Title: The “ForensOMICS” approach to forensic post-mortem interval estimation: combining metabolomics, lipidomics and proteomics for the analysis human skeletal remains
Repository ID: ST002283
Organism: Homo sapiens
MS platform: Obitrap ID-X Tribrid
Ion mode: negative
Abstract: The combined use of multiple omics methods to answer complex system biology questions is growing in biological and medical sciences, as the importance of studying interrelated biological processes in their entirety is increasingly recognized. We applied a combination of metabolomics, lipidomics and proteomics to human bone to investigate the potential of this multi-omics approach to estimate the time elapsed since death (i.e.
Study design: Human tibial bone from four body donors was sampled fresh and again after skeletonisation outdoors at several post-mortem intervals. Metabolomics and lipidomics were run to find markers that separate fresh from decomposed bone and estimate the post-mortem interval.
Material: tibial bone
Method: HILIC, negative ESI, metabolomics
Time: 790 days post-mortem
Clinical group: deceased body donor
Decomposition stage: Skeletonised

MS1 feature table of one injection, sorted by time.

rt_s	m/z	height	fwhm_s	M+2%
587	772.374	2.3e4	7	-
587	536.882	2.5e4	12	-
587	580.862	2.3e4	8	-
587	512.876	2.3e4	12	-
588	698.795	2.8e4	7	-
588	364.876	2.6e4	8	-
588	386.860	2.4e4	12	-
588	724.643	3.6e4	8	-
588	914.645	3.0e4	3	-
589	654.602	7.2e4	5	-
589	644.573	4.1e4	3	-
589	986.641	3.8e4	2	-
589	941.690	3.5e4	3	-
589	715.619	3.3e4	4	-
590	992.657	5.4e4	5	-
590	688.600	7.2e4	4	-
590	492.897	5.1e4	12	-
590	789.695	3.2e4	4	-
590	622.854	2.4e4	7	-
591	705.595	1.0e5	4	22
591	690.602	9.9e4	4	-
591	818.563	8.7e4	3	-
591	736.643	6.8e4	4	-
591	804.600	6.6e4	4	-
591	875.710	3.1e4	5	-
591	929.690	3.0e4	5	-
591	940.793	8.1e4	2	-
591	800.643	6.1e4	6	-
591	692.849	6.0e4	4	-
591	810.601	5.8e4	4	-
591	930.613	5.3e4	21	-
591	845.633	4.5e4	12	-
591	744.583	4.1e4	4	-
591	774.523	2.8e4	5	-
591	468.895	2.5e4	28	-
591	793.611	2.4e4	5	-
591	766.616	2.4e4	3	-
592	854.827	2.9e4	23	-
592	688.487	4.4e4	3	-
593	786.840	5.2e4	15	-
593	664.588	4.5e4	6	-
593	740.637	3.5e4	4	-
593	502.858	3.3e4	11	-
593	989.791	3.0e4	17	-
593	733.582	1.0e5	8	-
593	932.603	4.7e4	5	-
593	640.579	3.5e4	5	-
593	998.685	3.5e4	14	-
593	794.615	2.6e4	7	-
594	832.667	9.2e4	5	-
594	858.595	8.1e4	6	-
594	679.579	7.2e4	5	-
594	683.645	4.6e4	4	-
594	786.596	4.6e4	4	-
594	792.546	3.8e4	6	-
594	926.582	3.3e4	3	-
594	794.550	3.0e4	7	-
594	666.400	2.8e4	3	-
594	809.628	2.4e4	7	-
595	724.560	1.1e5	6	-
595	732.579	9.2e4	5	-
595	768.653	6.9e4	3	-
595	767.650	6.8e4	5	-
595	778.588	3.8e4	6	-
595	818.614	3.4e4	3	-
595	914.778	3.3e4	6	-
595	779.590	3.2e4	3	-
595	733.437	3.1e4	5	-
595	520.392	2.9e4	4	-
595	762.559	2.9e4	5	-
595	700.522	1.2e5	6	-
595	787.598	3.8e4	4	-
595	941.691	3.0e4	4	-
595	566.901	3.0e4	14	-
595	724.870	3.0e4	21	-
595	767.576	2.7e4	12	-
595	634.888	2.4e4	10	-
595	916.794	2.3e4	12	-
596	796.558	1.1e5	5	-
596	424.909	5.3e4	62	-
596	709.361	3.5e4	5	-
596	826.668	4.4e4	3	-
596	583.212	2.4e4	7	-
597	804.659	4.6e4	3	-
597	599.327	3.0e4	10	-
597	842.563	2.4e4	7	-
598	756.462	8.5e4	71	-
598	708.605	8.2e4	9	-
598	673.392	3.6e4	31	-
598	651.869	3.4e4	6	-
598	512.877	3.0e4	27	-
598	488.890	2.8e4	17	-
598	1119.883	2.6e4	9	-
598	751.408	2.4e4	11	-
598	469.127	2.3e4	23	-
598	755.674	3.9e4	4	-
599	726.659	7.2e4	5	-
599	840.651	6.7e4	6	-
599	789.654	3.8e4	5	-
599	735.625	3.0e4	10	-
599	580.863	2.9e4	33	-
599	838.781	2.7e4	8	-
599	577.865	2.5e4	14	-
599	766.781	2.3e4	8	-
599	980.762	2.3e4	4	-
600	726.623	3.6e4	14	-
600	696.788	2.3e4	4	-
600	718.635	5.9e4	4	-
600	441.279	3.8e4	12	-
600	531.882	2.4e4	7	-
600	716.594	2.2e4	6	-
601	720.408	4.8e4	28	-
601	760.765	2.5e4	4	-
601	693.537	7.2e4	30	-
601	820.609	5.8e4	5	-
601	815.711	4.8e4	9	-
601	908.640	3.9e4	9	-
601	861.713	2.3e4	7	-
601	684.508	2.3e4	7	-
602	848.673	3.1e4	7	-
602	745.644	2.5e4	6	-
603	962.632	2.9e4	10	-
603	751.499	2.6e4	28	-
603	428.843	2.5e4	40	-
603	559.306	2.4e4	5	-
603	782.570	2.3e4	2	-
603	681.506	7.8e4	30	-
603	798.424	3.5e4	8	-
603	1046.767	3.2e4	5	-
603	768.670	2.8e4	4	-
603	840.470	2.6e4	6	-
604	466.301	4.2e4	15	-
604	993.634	2.3e4	5	-
604	687.606	1.1e5	5	-
604	762.622	6.8e4	3	-
604	763.458	3.1e4	29	-
604	377.243	2.9e4	12	-
604	856.561	2.5e4	8	-
604	618.846	2.5e4	32	-
604	733.642	2.3e4	3	-
605	395.264	2.9e4	12	-
605	370.159	2.5e4	10	-
605	710.822	2.5e4	13	-
605	842.729	2.4e4	13	-
605	738.659	6.0e4	5	-
605	946.650	4.3e4	26	-
605	421.279	3.4e4	12	-
605	903.598	3.3e4	7	-
605	709.534	2.9e4	13	-
605	759.611	2.7e4	6	-
605	870.701	2.6e4	6	-
605	842.561	2.5e4	3	-
605	488.322	2.5e4	23	-
605	876.611	2.4e4	6	-
605	896.653	2.2e4	9	-
606	736.605	6.1e4	5	-
606	937.701	2.6e4	6	-
606	782.594	5.1e4	4	-
606	560.884	4.2e4	45	-
606	702.540	2.4e4	5	-
607	555.476	7.7e4	5	-
607	849.624	2.7e4	5	-
607	550.859	2.6e4	26	-
608	842.603	2.5e4	3	-
608	826.621	1.1e5	5	20
608	666.636	5.3e4	4	-
608	751.654	5.3e4	4	-
608	770.602	4.1e4	3	-
608	746.564	3.9e4	4	-
608	824.617	3.8e4	26	-
608	748.563	3.7e4	5	-
608	632.346	2.5e4	8	-
608	885.706	2.4e4	7	-
608	764.776	2.4e4	14	-
608	990.793	2.4e4	5	-
609	848.618	5.2e4	5	-
609	745.431	2.7e4	14	-
609	735.627	5.2e4	5	-
609	665.626	3.0e4	3	-
609	884.600	2.8e4	29	-
610	754.655	2.8e4	5	-
610	810.640	6.0e4	5	-
611	759.644	6.6e4	5	-
611	738.576	6.1e4	5	-
611	727.619	6.0e4	6	-
611	810.575	5.2e4	6	-
611	778.616	5.1e4	5	-
611	728.622	4.8e4	3	-
611	693.594	4.6e4	6	-
611	788.641	3.4e4	6	-
611	566.901	3.2e4	23	-
611	678.602	3.0e4	6	-
611	735.543	2.4e4	24	-
611	666.840	2.4e4	38	-
612	746.596	8.3e4	4	-
612	634.610	5.5e4	5	-
612	430.926	5.1e4	20	-
612	664.622	4.9e4	5	-
612	846.684	4.5e4	4	-
612	685.663	3.1e4	3	-
